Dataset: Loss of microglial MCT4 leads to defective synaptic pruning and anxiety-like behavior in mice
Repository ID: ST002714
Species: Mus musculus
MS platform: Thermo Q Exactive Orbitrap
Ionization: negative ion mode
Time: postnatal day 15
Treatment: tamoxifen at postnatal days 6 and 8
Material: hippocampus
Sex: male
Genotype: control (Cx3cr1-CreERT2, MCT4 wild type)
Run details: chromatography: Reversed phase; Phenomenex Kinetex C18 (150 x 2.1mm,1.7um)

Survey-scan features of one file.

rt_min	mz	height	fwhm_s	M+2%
1.94	818.592	2.0e4	11	-
1.94	776.545	1.9e4	9	-
1.94	524.278	1.5e4	12	-
1.94	844.606	1.4e4	8	-
1.94	455.268	1.4e4	2	-
1.94	211.127	1.4e4	14	-
1.94	391.288	1.4e4	11	-
1.94	832.513	1.3e4	10	-
1.94	747.565	1.1e4	8	-
1.94	830.591	9.5e3	11	-
1.94	489.147	8.6e3	12	-
1.94	341.091	7.5e3	3	-
1.94	802.560	7.0e3	10	-
1.94	183.102	6.8e3	5	-
1.94	788.545	6.6e3	8	-
1.94	371.226	6.2e3	3	-
1.94	421.263	5.6e3	10	-
1.94	856.508	5.5e3	10	-
1.95	321.210	5.9e4	1	-
1.95	351.219	3.9e4	1	-
1.95	608.320	1.2e4	5	-
1.95	305.177	8.6e3	2	-
1.95	375.166	7.6e3	3	-
1.95	664.347	6.6e3	2	-
1.95	808.512	5.4e3	8	-
1.96	916.471	9.8e4	2	-
1.97	282.207	5.3e4	7	-
1.97	229.181	7.7e3	3	-
1.97	191.107	7.3e3	2	-
1.97	271.192	6.1e3	2	-
1.97	297.243	6.0e3	2	-
1.97	167.107	4.6e3	3	-
1.97	462.299	2.2e4	4	-
1.97	634.336	1.1e4	3	-
1.97	437.267	1.1e4	7	-
1.97	931.492	6.1e3	5	-
1.97	359.262	4.9e3	10	-
1.97	101.944	4.0e3	2	-
1.98	299.186	9.1e3	2	-
1.98	409.262	4.5e3	9	-
1.98	354.203	3.7e3	8	-
1.99	405.268	5.6e4	2	-
1.99	277.062	6.4e3	3	-
2.00	179.070	2.9e4	2	-
2.00	267.109	1.3e4	15	-
2.00	161.913	7.5e3	7	-
2.00	384.176	7.0e3	12	-
2.00	368.163	3.5e3	7	-
2.01	366.165	4.8e4	12	-
2.01	221.103	4.6e4	15	-
2.01	371.138	4.6e4	13	-
2.01	411.169	4.4e4	15	10
2.01	834.529	4.2e4	9	21
2.01	443.195	3.7e4	12	11
2.01	882.529	3.2e4	10	29
2.01	878.498	2.6e4	9	-
2.01	389.274	2.4e4	48	-
2.01	283.191	1.6e4	3	-
2.01	854.497	1.2e4	9	-
2.01	503.162	9.7e3	15	-
2.01	447.172	9.6e3	14	-
2.01	381.196	9.2e3	10	-
2.01	357.247	9.2e3	15	-
2.01	285.207	8.0e3	5	-
2.01	122.034	7.8e3	3	-
2.01	545.263	6.9e3	23	-
2.01	833.516	6.8e3	11	-
2.01	435.278	6.7e3	15	-
2.01	305.214	6.5e3	5	-
2.01	209.118	5.7e3	5	-
2.01	355.107	5.6e3	8	-
2.01	556.304	5.2e3	5	-
2.01	439.183	4.7e3	9	-
2.01	307.202	4.7e3	3	-
2.01	865.577	4.6e3	6	-
2.01	750.536	4.6e3	4	-
2.01	429.213	4.5e3	7	-
2.01	367.198	3.9e3	4	-
2.01	331.139	3.9e3	6	-
2.01	448.167	3.8e3	6	-
2.01	531.247	3.8e3	12	-
2.01	811.531	3.4e3	4	-
2.01	377.272	3.4e3	9	-
2.01	99.924	3.3e3	5	-
2.01	824.544	3.3e3	5	-
2.01	389.350	3.3e3	3	-
2.01	296.223	3.0e3	5	-
2.02	240.058	9.0e4	2	-
2.02	241.056	7.3e4	2	-
2.02	285.065	1.5e4	2	-
2.02	417.267	6.9e3	24	-
2.02	723.517	6.1e3	17	-
2.02	806.498	5.3e3	5	-
2.02	425.129	4.2e3	5	-
2.02	222.102	3.7e3	4	-
2.03	554.346	4.3e4	3	-
2.03	540.330	2.8e4	3	-
2.03	815.542	4.1e3	3	-
2.03	383.174	3.2e4	13	-
2.03	243.196	9.2e3	2	-
